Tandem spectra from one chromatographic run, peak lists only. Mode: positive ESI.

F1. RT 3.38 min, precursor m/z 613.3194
117.9944 796
120.0898 877
146.9377 729
152.0695 527
205.9070 540
233.1670 500
305.0836 540
343.0948 689
361.2708 702
386.8755 648
400.1996 527
403.0034 540
412.8592 527
414.2747 607
417.2462 554
421.3907 851
436.9250 554
442.2492 675
470.4370 851
495.0708 716
550.1149 999
581.2435 621

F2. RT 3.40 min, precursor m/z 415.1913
200.0744 31
219.0987 999
220.1017 218
221.1073 49
237.1073 165
264.2032 31

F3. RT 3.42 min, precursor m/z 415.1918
101.9518 63
164.9534 76
185.1109 77
219.0978 999
220.1007 233
221.1018 89
227.0558 70
236.0876 79
237.1055 166
238.1040 76
246.9334 115
252.0700 80
257.0679 64
313.1947 80
314.0653 72
314.9511 75
329.1325 80
335.0950 71
341.2397 67
360.8286 79
380.8865 71
385.8665 64

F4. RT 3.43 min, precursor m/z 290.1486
98.1045 96
101.9458 117
115.0557 110
115.9561 100
117.0710 131
119.0362 98
136.0618 999
150.8890 104
152.0181 73
158.9412 96
159.0742 94
177.1140 110
183.0345 83
204.9373 67
209.0979 92
216.9021 85
222.9047 219
240.9067 108
241.0890 131
251.8867 94
254.1470 104
262.9243 77

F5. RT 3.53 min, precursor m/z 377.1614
101.9536 184
124.9888 173
140.1425 212
161.0149 177
165.0526 166
204.8912 215
207.1622 173
208.1114 173
217.0862 215
223.9185 184
239.0009 177
240.9030 194
244.9509 201
255.0720 219
273.9473 173
287.1428 170
296.1839 177
305.1555 999
306.1597 524
331.8523 198
334.2021 173
352.9437 239

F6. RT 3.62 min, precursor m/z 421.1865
127.0039 122
135.0513 107
152.8976 104
203.1120 152
204.9399 102
205.1223 116
207.0192 184
207.0994 134
237.1066 129
261.1262 116
268.9408 145
278.1104 122
314.1459 113
331.1673 274
331.2294 140
343.9060 131
349.1805 999
350.1924 299
361.1797 116
365.1657 129
393.1687 211
419.2279 104

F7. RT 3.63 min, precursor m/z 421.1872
133.0629 195
133.1042 182
174.0469 168
230.1742 148
237.1129 185
239.1182 346
239.1582 151
287.1506 158
291.9084 323
310.1027 158
319.0718 178
331.0305 148
331.1747 239
349.1813 999
350.1853 276
360.9644 151
374.9128 158
398.0406 151
403.1711 172
408.8373 155
410.8437 148
415.0984 188

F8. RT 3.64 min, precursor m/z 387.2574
113.0640 166
139.0681 133
155.1056 133
168.1405 157
169.1226 142
178.1183 818
179.1253 170
205.0705 142
205.1306 999
206.1381 291
207.9769 151
223.1482 388
229.1066 142
246.0739 170
253.0724 127
257.8724 136
269.1368 139
281.1323 133
320.9873 154
334.2173 133
371.1727 133
385.2448 160

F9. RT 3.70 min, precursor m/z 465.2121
136.0618 237
151.0088 217
171.0642 221
179.0687 201
210.1525 277
231.0508 233
237.1179 297
274.9140 213
290.1330 241
293.1374 325
316.9179 217
325.8443 213
330.9692 213
339.9615 237
375.1951 999
376.1999 277
377.1846 249
384.4253 253
391.1897 201
393.2108 558
394.2119 345
405.2441 229

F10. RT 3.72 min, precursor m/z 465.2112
136.0617 519
210.9637 456
221.0779 511
267.1195 370
267.1594 425
268.1256 346
291.0979 378
312.0929 378
315.0568 449
315.2617 519
322.1114 401
335.0910 362
335.2841 370
358.3487 456
371.1343 346
379.9351 393
386.7579 441
392.1819 449
393.2049 999
394.2142 378
421.2313 378
437.1910 590

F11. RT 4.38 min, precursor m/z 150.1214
91.0567 85
94.0607 45
95.0865 73
103.0538 48
106.0656 117
107.0681 59
107.0843 76
108.0775 55
118.0670 65
119.0147 47
120.0804 386
120.1301 30
121.0856 74
122.0176 74
132.0798 80
134.0963 655
135.1033 999
136.1095 251

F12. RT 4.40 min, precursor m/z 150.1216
88.0156 36
95.0535 38
103.0519 42
106.0615 38
107.0761 44
108.0775 38
119.0647 41
120.0814 240
121.0857 41
133.0813 33
134.0960 569
135.1040 999
136.1083 191
137.0058 34

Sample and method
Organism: Acropora yongei
MS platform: maXis
Study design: Acropora yongei corals were examined for changes in platelet-activating factor (PAF) and related lipids under tissue growth, shading versus higher UV light, and competitive interactions.
Sample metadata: material: coral tissue extract; method: C18 UPLC, positive ESI, maXis Q-TOF; extract: 70% methanol
Dataset: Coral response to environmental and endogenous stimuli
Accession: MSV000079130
